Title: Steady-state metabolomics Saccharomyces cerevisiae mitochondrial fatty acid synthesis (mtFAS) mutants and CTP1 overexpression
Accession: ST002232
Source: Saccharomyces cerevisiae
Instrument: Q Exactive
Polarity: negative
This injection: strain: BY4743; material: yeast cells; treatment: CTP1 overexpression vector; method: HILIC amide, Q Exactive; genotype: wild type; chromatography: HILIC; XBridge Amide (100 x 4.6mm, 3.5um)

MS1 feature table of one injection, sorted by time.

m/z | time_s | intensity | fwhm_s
556.318 | 281 | 4.6e6 | 1
464.278 | 281 | 3.9e6 | 1
277.120 | 281 | 3.2e6 | 1
82.041 | 281 | 7.9e6 | 3
136.892 | 283 | 1.4e7 | 1
344.112 | 283 | 4.0e6 | 2
82.041 | 284 | 8.8e6 | 3
82.030 | 284 | 5.6e6 | 3
107.038 | 284 | 4.5e6 | 2
178.062 | 284 | 4.1e6 | 3
118.005 | 284 | 3.9e6 | 7
125.036 | 284 | 3.8e6 | 13
269.116 | 284 | 3.6e6 | 3
94.041 | 284 | 3.4e6 | 7
291.111 | 284 | 3.2e6 | 3
239.105 | 284 | 8.5e6 | 3
227.105 | 284 | 8.3e6 | 3
188.094 | 284 | 8.1e6 | 3
255.100 | 284 | 6.0e6 | 3
264.100 | 284 | 6.0e6 | 3
266.116 | 284 | 5.9e6 | 3
251.105 | 284 | 5.8e6 | 3
224.094 | 284 | 5.7e6 | 3
204.089 | 284 | 5.4e6 | 3
278.116 | 284 | 4.7e6 | 3
230.105 | 284 | 4.5e6 | 3
222.079 | 284 | 4.4e6 | 3
249.090 | 284 | 4.3e6 | 3
267.100 | 284 | 4.2e6 | 3
230.068 | 284 | 4.2e6 | 3
214.110 | 284 | 4.1e6 | 3
242.105 | 284 | 4.0e6 | 3
282.111 | 284 | 4.0e6 | 3
177.042 | 284 | 3.9e6 | 2
250.085 | 284 | 3.8e6 | 3
217.073 | 284 | 3.7e6 | 3
305.127 | 284 | 3.7e6 | 3
235.074 | 284 | 3.6e6 | 3
276.100 | 284 | 3.6e6 | 3
293.127 | 284 | 3.6e6 | 3
294.111 | 284 | 3.4e6 | 3
215.105 | 284 | 3.4e6 | 3
173.066 | 284 | 3.3e6 | 4
226.110 | 284 | 3.2e6 | 3
257.079 | 284 | 3.2e6 | 3
151.052 | 284 | 3.1e6 | 2
238.074 | 284 | 3.1e6 | 3
175.026 | 284 | 3.1e6 | 2
216.053 | 284 | 3.1e6 | 3
296.127 | 284 | 3.1e6 | 3
188.047 | 284 | 3.0e6 | 2
173.058 | 284 | 3.0e6 | 4
530.283 | 285 | 7.1e6 | 3
227.069 | 285 | 4.6e6 | 3
268.095 | 285 | 4.3e6 | 3
253.121 | 285 | 3.9e6 | 3
529.290 | 285 | 6.0e6 | 3
82.030 | 285 | 5.2e6 | 5
134.047 | 285 | 4.6e6 | 2
317.127 | 286 | 3.0e6 | 3
136.892 | 288 | 8.9e6 | 2
106.045 | 289 | 4.3e6 | 3
238.085 | 289 | 4.9e6 | 2
279.111 | 289 | 4.1e6 | 1
280.095 | 289 | 3.3e6 | 1
280.131 | 289 | 3.2e6 | 1
305.127 | 289 | 3.1e6 | 2
253.121 | 289 | 3.1e6 | 2
82.041 | 289 | 8.2e6 | 5
193.037 | 290 | 3.6e6 | 2
121.028 | 292 | 4.1e6 | 16
279.111 | 293 | 4.0e6 | 2
282.111 | 293 | 3.6e6 | 2
552.331 | 294 | 9.0e6 | 3
535.316 | 294 | 8.8e6 | 3
538.315 | 294 | 5.2e6 | 2
124.052 | 294 | 1.4e7 | 3
107.026 | 294 | 1.1e7 | 1
150.068 | 294 | 1.0e7 | 3
82.041 | 294 | 9.9e6 | 3
252.100 | 294 | 9.4e6 | 2
123.057 | 294 | 8.2e6 | 3
174.079 | 294 | 8.1e6 | 3
162.079 | 294 | 7.6e6 | 2
96.057 | 294 | 7.4e6 | 3
110.036 | 294 | 7.1e6 | 1
148.063 | 294 | 6.9e6 | 2
241.085 | 294 | 6.6e6 | 2
135.068 | 294 | 6.5e6 | 2
201.090 | 294 | 6.1e6 | 2
146.047 | 294 | 6.1e6 | 2
82.030 | 294 | 5.9e6 | 3
135.032 | 294 | 5.9e6 | 1
255.100 | 294 | 5.8e6 | 2
160.063 | 294 | 5.5e6 | 2
137.036 | 294 | 5.3e6 | 2
132.021 | 294 | 5.0e6 | 3
138.068 | 294 | 4.7e6 | 3
189.042 | 294 | 4.5e6 | 2
267.100 | 294 | 4.1e6 | 2
